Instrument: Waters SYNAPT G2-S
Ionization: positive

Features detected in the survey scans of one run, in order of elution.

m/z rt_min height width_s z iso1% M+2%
361.248 9.65 2.7e2 20 - - -
333.153 9.65 2.5e2 36 - - -
395.239 9.65 2.3e2 68 - - -
181.109 9.65 2.1e2 28 - - -
250.179 9.73 1.2e3 16 - - -
257.136 9.73 1.0e3 198 - - -
213.146 9.73 9.5e2 83 - - -
236.168 9.73 9.5e2 107 - - -
353.267 9.73 9.1e2 16 - - -
243.121 9.73 7.7e2 79 - - -
266.173 9.73 5.4e2 24 - - -
130.066 9.73 4.5e2 64 - - -
361.145 9.73 4.4e2 20 - - -
455.277 9.73 4.2e2 13 - - -
664.519 9.73 3.6e2 48 - - -
262.114 9.73 3.0e2 56 - - -
337.200 9.73 2.6e2 44 - - -
166.098 9.78 6.1e2 76 - - -
136.022 9.78 4.5e2 39 - - -
107.061 9.78 4.0e2 31 - - -
325.198 9.78 3.8e2 75 - - -
150.128 9.78 3.4e2 67 - - -
473.309 9.78 2.2e2 36 - - -
457.349 9.86 1.4e3 21 - - -
349.271 9.86 7.6e2 24 - - -
317.137 9.86 5.8e2 28 - - -
399.251 9.86 2.3e2 52 - - -
293.137 9.86 1.6e2 20 - - -
413.323 9.92 1.5e3 24 1 26 -
125.083 9.92 1.5e3 275 - - -
105.954 9.92 9.8e2 71 - - -
187.095 9.92 6.0e2 103 - - -
261.147 9.92 4.9e2 95 - - -
108.081 9.92 3.6e2 95 - - -
274.171 9.92 3.5e2 107 - - -
323.183 9.92 3.2e2 63 - - -
291.158 9.92 2.9e2 114 - - -
273.131 9.92 2.9e2 115 - - -
271.152 10.00 8.2e2 158 - - -
271.188 10.00 6.7e2 123 - - -
157.084 10.00 4.5e2 180 - - -
249.183 10.00 3.9e2 63 - - -
134.071 10.00 3.5e2 100 - - -
161.108 10.00 2.7e2 39 - - -
245.100 10.05 6.6e2 287 - - -
104.071 10.05 5.0e2 95 - - -
285.205 10.05 3.7e2 47 - - -
295.188 10.05 3.7e2 20 - - -
176.119 10.05 3.5e2 71 - - -
313.164 10.05 3.0e2 40 - - -
351.215 10.05 2.6e2 28 - - -
363.250 10.11 9.1e2 23 - - -
150.103 10.11 4.1e2 181 - - -
285.131 10.11 3.8e2 28 - - -
139.087 10.11 3.2e2 83 - - -
303.142 10.11 2.8e2 51 - - -
171.063 10.11 2.7e2 40 - - -
327.219 10.11 2.0e2 24 - - -
191.117 10.11 1.8e2 20 - - -
385.236 10.19 1.4e3 20 - - -
604.546 10.19 4.0e2 42 - - -
305.154 10.19 3.4e2 47 - - -
279.158 10.19 2.8e2 52 - - -
343.172 10.19 2.7e2 110 - - -
220.110 10.19 2.6e2 31 - - -
689.537 10.19 2.4e2 20 - - -
326.377 10.19 1.5e2 44 - - -
383.313 10.24 1.6e3 21 - - -
495.338 10.24 8.8e2 31 - - -
427.337 10.24 4.4e2 39 - - -
221.075 10.24 3.0e2 47 - - -
138.092 10.24 2.7e2 99 - - -
259.152 10.24 2.4e2 44 - - -
192.114 10.24 2.0e2 20 - - -
393.210 10.24 1.0e2 44 - - -
493.350 10.32 3.2e2 16 - - -
313.160 10.32 3.1e2 44 - - -
703.550 10.32 3.0e2 67 - - -
192.138 10.32 2.9e2 36 - - -
824.764 10.32 2.6e2 86 - - -
422.234 10.32 2.2e2 51 - - -
174.104 10.32 2.2e2 55 - - -
172.153 10.32 1.9e2 63 - - -
241.107 10.32 1.3e2 28 - - -
138.103 10.38 6.0e2 103 - - -
247.169 10.38 5.3e2 47 - - -
758.215 10.38 3.7e2 31 1 72 56
245.136 10.38 3.2e2 96 - - -
229.103 10.38 2.2e2 47 - - -
263.163 10.38 2.2e2 47 - - -
194.129 10.38 1.8e2 28 - - -
136.077 10.38 1.3e2 79 - - -
524.361 10.46 9.0e2 11 - - -
105.955 10.46 6.6e2 55 - - -
111.092 10.46 5.7e2 123 - - -
577.368 10.46 4.3e2 47 - - -
153.103 10.46 3.3e2 31 - - -
120.082 10.46 2.2e2 48 - - -
829.735 10.51 6.0e2 36 - - -
110.072 10.51 4.7e2 134 - - -
